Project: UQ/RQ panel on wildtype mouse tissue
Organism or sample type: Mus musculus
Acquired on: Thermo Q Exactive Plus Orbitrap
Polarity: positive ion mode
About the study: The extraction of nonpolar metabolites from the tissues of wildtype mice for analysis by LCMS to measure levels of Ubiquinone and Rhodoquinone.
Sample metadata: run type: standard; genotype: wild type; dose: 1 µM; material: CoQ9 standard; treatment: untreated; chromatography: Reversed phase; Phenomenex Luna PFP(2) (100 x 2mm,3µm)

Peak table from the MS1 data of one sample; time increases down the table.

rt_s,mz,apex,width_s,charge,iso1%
6,685.393,1.6e4,2,-,-
8,729.420,1.8e4,2,1,33
9,685.390,2.3e4,3,-,-
11,787.594,1.6e4,2,-,-
12,729.418,3.2e4,3,-,-
12,750.528,1.6e4,0,-,-
13,625.393,2.6e4,4,-,-
13,669.419,1.8e4,4,-,-
13,686.409,1.6e4,2,-,-
13,773.443,1.8e4,3,-,-
13,817.469,1.7e4,3,1,41
18,648.464,2.8e4,2,1,26
24,648.465,2.0e4,2,-,-
25,708.499,2.0e4,1,-,-
27,625.394,2.3e4,5,-,-
27,837.544,1.8e4,5,-,-
27,678.483,1.7e4,2,-,-
27,686.422,1.7e4,1,-,-
27,620.440,2.9e4,8,-,-
27,669.420,1.8e4,5,-,-
28,787.595,2.5e4,10,-,-
28,729.417,2.2e4,4,1,39
28,813.518,1.9e4,3,-,-
28,810.601,1.8e4,3,1,45
28,761.589,2.7e4,8,-,-
28,696.438,2.2e4,2,1,37
29,652.413,2.7e4,2,1,37
29,636.416,2.1e4,2,-,-
29,738.484,1.6e4,2,1,50
29,694.455,2.2e4,2,1,38
30,708.495,3.2e4,2,1,40
30,606.407,3.0e4,2,1,37
30,650.433,2.5e4,2,1,33
30,752.508,2.0e4,2,1,49
30,766.531,1.8e4,2,-,-
31,665.461,2.8e4,5,-,-
31,678.473,2.3e4,1,-,-
35,648.463,2.2e4,2,-,-
37,685.396,1.7e4,1,-,-
40,648.465,2.5e4,5,-,-
41,787.595,1.6e4,9,-,-
42,814.648,2.0e4,19,-,-
42,679.465,1.7e4,3,-,-
42,685.429,1.6e4,2,-,-
43,601.524,2.0e4,8,-,-
43,817.467,1.5e4,2,1,59
43,909.544,2.8e4,2,-,-
44,737.504,1.6e4,2,1,50
45,790.584,3.5e4,3,1,46
45,836.573,2.5e4,1,-,-
45,833.440,1.6e4,3,-,-
46,792.570,3.3e4,2,-,-
46,702.413,1.7e4,5,-,-
46,641.367,3.3e4,6,-,-
47,729.418,1.9e4,5,-,-
47,773.444,1.5e4,5,-,-
47,748.541,3.3e4,2,1,50
47,848.633,2.0e4,3,1,57
48,701.409,3.3e4,6,-,-
50,884.596,1.8e4,2,-,-
50,846.444,1.8e4,1,1,59
51,840.563,3.3e4,2,1,51
53,790.457,3.4e4,1,1,50
53,601.526,1.9e4,6,1,45
54,688.582,2.1e4,2,-,-
54,619.520,1.7e4,2,1,36
55,787.593,2.1e4,14,-,-
55,729.418,3.1e4,2,1,42
55,713.443,2.1e4,2,1,40
55,686.408,1.6e4,3,-,-
55,669.418,2.0e4,3,1,34
56,854.585,2.3e4,3,-,-
56,761.590,1.9e4,28,-,-
56,814.649,2.1e4,7,-,-
57,625.393,2.0e4,4,1,40
59,648.464,2.8e4,3,1,30
59,601.526,1.8e4,6,-,-
61,688.520,1.7e4,4,1,40
61,685.404,2.3e4,2,-,-
62,812.520,2.5e4,17,-,-
63,644.496,2.1e4,5,1,34
66,600.467,1.8e4,3,-,-
67,607.456,1.7e4,4,2,81
71,817.470,2.4e4,2,-,-
71,621.419,1.7e4,2,-,-
71,655.383,1.6e4,1,-,-
71,855.742,1.6e4,1,-,-
71,666.450,1.6e4,2,-,-
71,857.759,1.5e4,1,1,50
71,787.613,1.7e4,1,-,-
71,812.521,2.2e4,5,-,-
71,636.473,2.0e4,5,-,-
71,702.413,1.8e4,3,-,-
71,888.575,1.6e4,1,-,-
73,614.470,1.6e4,2,-,-
80,601.525,2.1e4,9,-,-
81,685.390,1.6e4,1,-,-
82,685.399,2.4e4,7,1,39
86,812.512,1.8e4,2,-,-
93,685.418,1.5e4,2,-,-
99,814.648,2.0e4,43,-,-
99,729.418,3.4e4,5,-,-
99,625.394,2.3e4,5,-,-
99,669.420,1.7e4,5,-,-
99,686.415,1.7e4,2,-,-
100,789.623,1.9e4,74,-,-
101,812.519,2.4e4,37,-,-
103,836.539,2.2e4,67,-,-
103,906.604,1.6e4,14,-,-
108,685.411,1.7e4,2,-,-
109,601.524,2.6e4,6,-,-
109,741.469,1.5e4,1,-,-
109,729.419,2.8e4,2,1,36
109,625.394,1.9e4,3,1,40
109,773.445,1.7e4,2,1,46
110,669.419,1.7e4,2,-,-
110,787.595,1.7e4,8,-,-
110,685.394,3.2e4,3,-,-
112,635.473,2.2e4,2,2,54
112,613.457,1.9e4,1,2,54
112,657.485,1.6e4,2,2,61
112,665.466,1.9e4,2,-,-
116,685.414,1.5e4,1,1,41
117,729.419,2.2e4,4,-,-
118,810.601,1.5e4,11,1,49
119,685.394,2.1e4,8,-,-
119,702.414,1.7e4,4,1,37
123,812.517,2.1e4,20,-,-
123,665.462,2.2e4,8,-,-
124,680.482,2.5e4,6,-,-
127,685.393,2.4e4,4,-,-
128,625.394,1.5e4,3,-,-
132,680.482,2.4e4,4,-,-
134,685.395,2.2e4,3,-,-
134,787.593,1.8e4,50,-,-
135,702.414,1.9e4,3,1,54
145,685.392,3.3e4,3,-,-
145,729.418,2.3e4,4,1,50
145,625.393,2.2e4,3,1,37
145,773.446,1.7e4,4,1,46
145,817.469,1.6e4,2,-,-
145,669.418,1.5e4,4,1,37
145,789.623,1.7e4,40,-,-
146,816.710,1.9e4,39,-,-
153,601.524,3.4e4,3,-,-
153,817.472,3.3e4,1,1,44
153,757.470,3.0e4,1,-,-
153,702.414,2.4e4,6,1,45
153,881.761,2.2e4,1,-,-
153,855.743,2.2e4,2,1,65
153,874.794,2.1e4,1,-,-
153,752.519,1.8e4,2,-,-
153,611.355,1.6e4,1,-,-
153,853.726,1.6e4,1,-,-
153,812.517,2.3e4,55,-,-
155,906.602,1.5e4,29,-,-
162,601.524,2.5e4,4,-,-
162,680.482,3.0e4,5,-,-
163,625.394,1.8e4,4,-,-
163,773.443,1.5e4,4,1,36
171,836.544,1.7e4,1,-,-
174,685.394,2.8e4,4,-,-
175,669.418,1.6e4,5,-,-
175,729.419,2.1e4,5,-,-
176,625.394,1.7e4,5,-,-
176,641.367,3.4e4,5,-,-
176,702.414,1.9e4,4,-,-
184,685.397,3.4e4,8,-,-
184,625.396,2.0e4,5,1,35
184,702.414,1.8e4,6,-,-
184,669.418,1.6e4,6,1,43
185,729.421,2.2e4,6,1,55
186,685.390,3.1e4,6,-,-
186,773.443,1.6e4,5,1,51
201,685.403,2.4e4,6,-,-
201,709.508,1.9e4,16,1,29
202,812.527,2.1e4,5,-,-
234,816.710,3.4e4,13,-,-
234,836.538,2.7e4,17,-,-
235,686.414,2.7e4,6,-,-
235,808.589,2.2e4,4,1,46
235,774.456,1.5e4,7,1,46
236,810.599,3.3e4,10,1,52
236,782.571,2.8e4,16,-,-
236,784.589,2.4e4,19,-,-
236,762.607,1.9e4,16,-,-
237,888.568,1.7e4,87,1,87
237,605.545,1.6e4,13,-,-
237,840.554,1.5e4,6,-,-
238,837.539,1.6e4,13,-,-
239,688.516,2.1e4,8,-,-
239,647.460,3.3e4,15,-,-
242,635.463,2.1e4,7,-,-
242,604.531,1.9e4,15,-,-
242,855.744,1.7e4,9,1,54
242,806.574,1.7e4,16,-,-
243,648.475,2.9e4,9,-,-
243,605.405,2.6e4,7,-,-
243,619.444,2.3e4,7,-,-
243,810.585,3.0e4,7,-,-
243,767.544,1.7e4,12,-,-
243,633.446,1.6e4,10,-,-
244,699.398,1.6e4,6,-,-
244,721.298,1.6e4,10,-,-
245,726.456,2.9e4,6,-,-
245,670.412,2.4e4,2,-,-
245,809.604,2.5e4,5,-,-
245,833.441,2.3e4,7,1,46
245,639.412,1.6e4,4,-,-
245,854.579,1.5e4,7,-,-
246,602.532,1.8e4,9,-,-
247,649.499,2.9e4,2,-,-
247,759.590,2.7e4,4,-,-
247,656.536,2.6e4,4,-,-
247,891.696,2.4e4,4,1,68
247,778.216,2.2e4,3,-,-
247,602.522,2.0e4,9,-,-
247,657.526,1.9e4,4,-,-
247,617.512,1.6e4,7,-,-
247,783.576,1.6e4,20,-,-
247,853.719,1.6e4,4,-,-
247,881.284,3.4e4,5,-,-
247,702.522,3.0e4,4,-,-
247,682.485,1.9e4,13,-,-
247,606.966,1.7e4,6,-,-
247,748.547,1.5e4,11,-,-
248,744.580,2.8e4,9,-,-
248,693.452,2.5e4,4,-,-
248,629.494,3.5e4,5,-,-
248,810.570,3.4e4,13,-,-
248,679.474,3.3e4,7,-,-
248,888.784,3.2e4,4,-,-
248,898.790,2.9e4,5,-,-
248,838.637,2.9e4,7,-,-
248,605.396,2.8e4,3,-,-
248,645.494,2.7e4,9,-,-
248,900.813,2.5e4,4,-,-
248,935.731,2.3e4,5,-,-
248,841.554,1.5e4,7,-,-
249,906.536,3.0e4,9,1,43
249,662.432,2.5e4,3,-,-
249,638.655,1.8e4,5,1,39
249,788.893,1.7e4,6,-,-
249,750.522,1.7e4,4,-,-
249,818.615,1.6e4,6,-,-
249,975.760,1.5e4,2,-,-
250,660.492,3.1e4,12,-,-
250,694.027,2.5e4,14,-,-
250,618.418,2.4e4,8,-,-
250,854.586,1.9e4,5,-,-
250,916.793,1.9e4,5,-,-
250,862.750,1.9e4,3,-,-
250,703.530,1.8e4,10,-,-
250,742.582,1.6e4,4,-,-
250,876.794,1.5e4,13,-,-
250,684.567,3.1e4,9,-,-
250,670.522,2.8e4,11,-,-
250,832.636,2.8e4,18,-,-
250,687.555,2.7e4,12,-,-
250,812.515,2.5e4,7,-,-
250,635.988,2.1e4,10,-,-
250,878.502,2.0e4,10,-,-
250,710.492,1.7e4,11,-,-
250,750.516,1.6e4,6,-,-
250,714.448,1.5e4,12,-,-
251,693.544,3.4e4,9,-,-
251,665.009,3.0e4,11,-,-
251,723.043,2.6e4,12,-,-
251,705.513,2.2e4,10,-,-
251,745.598,2.2e4,6,-,-
251,626.499,2.1e4,17,-,-
251,608.481,1.7e4,12,-,-
251,809.610,3.1e4,4,-,-
251,643.533,3.1e4,28,-,-
251,606.479,3.1e4,5,2,66
251,794.584,3.0e4,9,-,-
251,751.567,2.6e4,9,2,91
251,731.564,2.6e4,6,-,-
251,714.554,2.3e4,9,-,-
251,743.424,1.7e4,6,-,-
251,768.616,1.7e4,6,-,-
252,935.714,3.5e4,4,-,-
252,861.482,2.7e4,14,-,-
252,818.458,2.7e4,11,-,-
252,936.741,2.6e4,4,-,-
252,765.547,2.3e4,13,-,-
252,698.528,2.3e4,4,-,-
252,801.496,2.1e4,15,-,-
252,622.423,2.0e4,4,-,-
252,743.437,1.8e4,40,-,-
253,629.487,3.5e4,11,-,-
253,753.497,3.3e4,9,-,-
253,774.441,3.3e4,6,-,-
253,717.558,2.7e4,18,-,-
253,880.634,2.6e4,6,-,-
253,604.451,2.5e4,6,-,-
253,781.086,2.0e4,9,-,-
253,839.648,1.9e4,8,-,-
253,769.595,1.7e4,7,-,-
253,820.626,1.7e4,4,-,-
253,619.962,2.5e4,11,-,-
253,759.586,2.4e4,9,-,-
253,610.505,2.4e4,8,-,-
253,810.106,2.1e4,9,-,-
253,843.703,2.1e4,5,-,-
253,821.602,1.6e4,4,-,-
253,607.484,1.6e4,6,-,-
254,630.492,2.9e4,11,-,-
254,824.654,2.3e4,6,-,-
254,802.615,1.8e4,15,-,-
254,943.717,1.7e4,9,-,-
255,766.538,3.4e4,9,-,-
255,659.521,3.3e4,14,-,-
255,851.605,3.3e4,7,-,-
255,773.583,3.1e4,30,-,-
255,725.144,2.9e4,2,-,-
255,776.583,2.8e4,18,-,-
255,666.450,2.7e4,4,-,-
255,814.648,2.6e4,7,-,-
255,784.599,2.5e4,6,-,-
255,746.571,2.3e4,17,-,-
255,803.603,2.2e4,10,-,-
255,687.408,2.1e4,27,-,-
255,788.896,1.9e4,26,-,-
255,972.734,1.8e4,17,-,-
255,741.564,1.7e4,6,-,-
255,846.631,1.6e4,14,-,-
255,855.739,1.5e4,6,-,-
255,611.354,3.5e4,31,-,-
255,647.466,3.5e4,7,-,-
255,772.621,3.4e4,22,-,-
255,870.746,3.3e4,6,-,-
255,699.407,3.2e4,14,1,44
255,871.751,3.1e4,6,-,-
255,728.592,3.0e4,16,-,-
255,714.432,3.0e4,20,-,-
255,703.416,2.7e4,10,-,-
255,723.496,2.6e4,18,-,-
255,887.690,2.6e4,5,-,-
255,699.532,2.2e4,10,-,-
255,795.544,2.1e4,9,-,-
255,969.684,2.1e4,12,-,-
255,968.715,2.1e4,6,-,-
255,879.745,2.1e4,9,-,-
255,731.407,2.0e4,5,-,-
255,637.393,1.9e4,30,-,-
255,630.786,1.6e4,12,-,-
255,883.279,1.6e4,7,-,-
255,805.596,1.5e4,4,-,-
256,780.604,3.4e4,3,2,55
256,615.485,2.9e4,25,-,-
256,701.540,2.8e4,24,-,-
256,737.492,2.6e4,7,-,-
256,704.519,2.5e4,18,-,-
256,758.594,2.4e4,17,-,-
256,742.569,2.4e4,7,-,-
256,956.733,2.4e4,20,-,-
256,622.433,2.2e4,16,-,-
256,738.639,2.1e4,6,-,-
256,819.602,2.0e4,14,-,-
256,829.604,1.8e4,9,-,-
256,848.633,1.6e4,14,-,-
256,712.572,1.5e4,8,-,-
256,888.789,3.5e4,12,-,-
256,733.554,3.1e4,14,-,-
256,840.687,2.9e4,5,-,-
256,770.607,2.9e4,7,-,-
256,837.593,2.8e4,6,-,-
256,640.543,2.8e4,10,-,-
256,811.575,2.6e4,8,-,-
256,942.728,2.4e4,11,-,-
256,617.504,2.4e4,12,-,-
256,944.714,2.4e4,7,-,-
256,945.728,2.4e4,4,-,-
256,671.471,2.3e4,6,-,-
256,816.657,2.2e4,15,-,-
256,859.663,2.1e4,7,-,-
256,900.795,2.0e4,20,-,-
256,821.613,1.9e4,12,-,-
256,622.542,1.9e4,14,-,-
256,768.602,1.8e4,5,-,-
256,902.692,1.7e4,7,-,-
256,754.636,1.5e4,3,-,-
257,934.692,3.4e4,2,-,-
257,652.557,2.8e4,17,-,-
257,799.594,2.2e4,6,-,-
257,830.624,1.9e4,20,-,-
257,666.825,1.7e4,25,-,-
257,873.766,1.6e4,8,-,-
257,726.585,1.5e4,6,-,-
258,757.474,3.5e4,5,-,-
258,863.640,2.4e4,9,-,-
258,815.657,2.3e4,6,-,-
258,705.505,2.2e4,6,-,-
258,880.286,2.1e4,7,3,165
258,715.561,2.1e4,10,-,-
258,850.702,1.8e4,6,-,-
258,683.435,1.8e4,7,-,-
258,724.621,1.7e4,3,-,-
258,971.728,1.6e4,9,-,-
